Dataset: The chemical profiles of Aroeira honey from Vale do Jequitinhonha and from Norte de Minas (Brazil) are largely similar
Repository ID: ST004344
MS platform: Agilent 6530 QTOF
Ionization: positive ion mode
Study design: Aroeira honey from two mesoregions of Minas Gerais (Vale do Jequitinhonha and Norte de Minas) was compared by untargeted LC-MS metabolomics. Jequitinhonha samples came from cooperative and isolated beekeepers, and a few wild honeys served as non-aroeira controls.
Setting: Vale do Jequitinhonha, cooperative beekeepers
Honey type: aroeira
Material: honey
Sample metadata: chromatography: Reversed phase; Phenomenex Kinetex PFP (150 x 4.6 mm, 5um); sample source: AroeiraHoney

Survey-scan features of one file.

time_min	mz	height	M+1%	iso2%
3.38	363.091	9.0e3	22	-
3.38	329.086	8.7e3	23	-
3.38	226.072	7.7e3	-	-
3.38	399.141	7.3e3	-	-
3.38	437.128	5.7e3	-	-
3.38	296.075	4.7e3	16	-
3.39	338.124	5.0e4	18	4
3.47	106.066	6.3e3	9	-
3.47	116.071	5.2e3	-	-
3.63	106.066	6.4e3	13	-
3.68	314.086	5.8e3	-	-
3.81	106.066	7.6e3	13	-
3.83	301.142	3.4e4	-	-
3.86	922.011	2.2e4	21	5
3.87	339.127	4.6e3	-	-
3.91	338.124	2.2e4	-	-
3.94	121.051	1.2e4	-	-
3.98	106.066	6.2e3	-	-
4.00	116.977	5.0e3	-	-
4.15	106.066	4.8e3	-	-
4.30	136.062	1.6e4	10	-
4.32	268.105	9.1e3	16	-
4.32	106.066	5.5e3	-	-
4.67	136.062	2.3e4	8	-
4.68	268.105	1.2e4	14	-
4.70	106.066	8.0e3	16	-
4.82	326.124	8.4e4	-	-
4.83	344.135	3.4e4	-	-
4.85	121.057	8.1e3	-	-
4.86	146.061	2.7e4	13	-
4.86	327.127	1.6e4	-	-
4.89	345.138	6.5e3	-	-
4.89	308.114	5.2e3	-	-
4.94	300.145	4.4e3	-	-
4.98	282.134	5.4e3	-	-
5.00	121.064	8.3e3	-	-
5.00	182.082	6.9e3	14	-
5.01	136.076	1.0e5	9	-
5.01	165.055	2.8e4	10	-
5.01	119.049	2.6e4	-	-
5.01	147.044	1.5e4	14	-
5.02	123.044	6.6e4	9	-
5.02	329.085	5.4e3	-	-
5.09	276.145	4.0e4	-	-
5.09	294.155	9.8e3	-	-
5.13	106.065	7.2e3	-	-
5.14	302.145	6.5e3	16	-
5.15	922.011	2.1e4	24	5
5.18	277.148	5.8e3	23	-
5.20	121.051	1.1e4	9	-
5.24	506.188	4.6e3	-	-
5.25	118.920	5.6e3	-	-
5.27	106.066	5.6e3	-	-
5.44	146.060	4.1e4	12	-
5.49	338.124	1.9e4	22	-
5.55	383.146	1.9e4	23	5
5.56	152.057	6.6e3	-	-
5.56	137.046	4.3e3	-	-
5.61	162.103	5.0e3	10	-
5.63	121.064	2.3e4	10	-
5.69	146.060	5.6e3	-	-
5.73	174.055	2.9e4	13	-
5.78	383.146	8.8e3	21	-
5.82	136.931	7.3e3	-	-
5.88	106.066	6.5e3	-	-
5.95	160.076	6.5e3	19	-
6.01	121.051	1.1e4	-	-
6.07	149.024	8.3e4	9	2
6.07	301.142	5.3e4	18	3
6.07	922.010	4.1e4	22	3
6.07	106.066	7.5e3	-	-
6.17	490.193	5.1e3	20	-
6.26	310.129	1.4e5	16	3
6.26	292.119	4.7e4	18	2
6.26	246.113	5.5e3	20	-
6.28	130.065	6.1e3	-	-
6.28	242.944	5.9e3	-	-
6.29	160.076	8.2e4	11	-
6.30	132.081	4.8e3	-	-
6.31	131.930	4.4e3	-	-
6.37	409.198	3.7e4	25	5
6.38	174.149	2.5e4	13	-
6.39	410.200	7.0e3	24	-
6.53	330.145	1.4e4	-	-
6.53	372.104	5.7e3	26	-
6.54	282.134	3.1e4	-	-
6.54	178.087	2.0e4	15	-
6.55	161.068	1.3e4	-	-
6.55	699.232	4.5e3	-	-
6.55	292.119	1.1e5	16	-
6.55	132.081	1.8e4	13	-
6.56	310.132	1.2e6	27	4
6.56	328.140	4.7e5	17	-
6.56	264.124	7.2e4	17	-
6.56	208.097	6.7e3	-	-
6.56	246.113	6.1e3	-	-
6.57	693.218	7.8e3	36	13
6.58	313.137	5.4e3	-	-
6.58	283.137	5.3e3	-	-
6.58	162.091	5.0e3	15	-
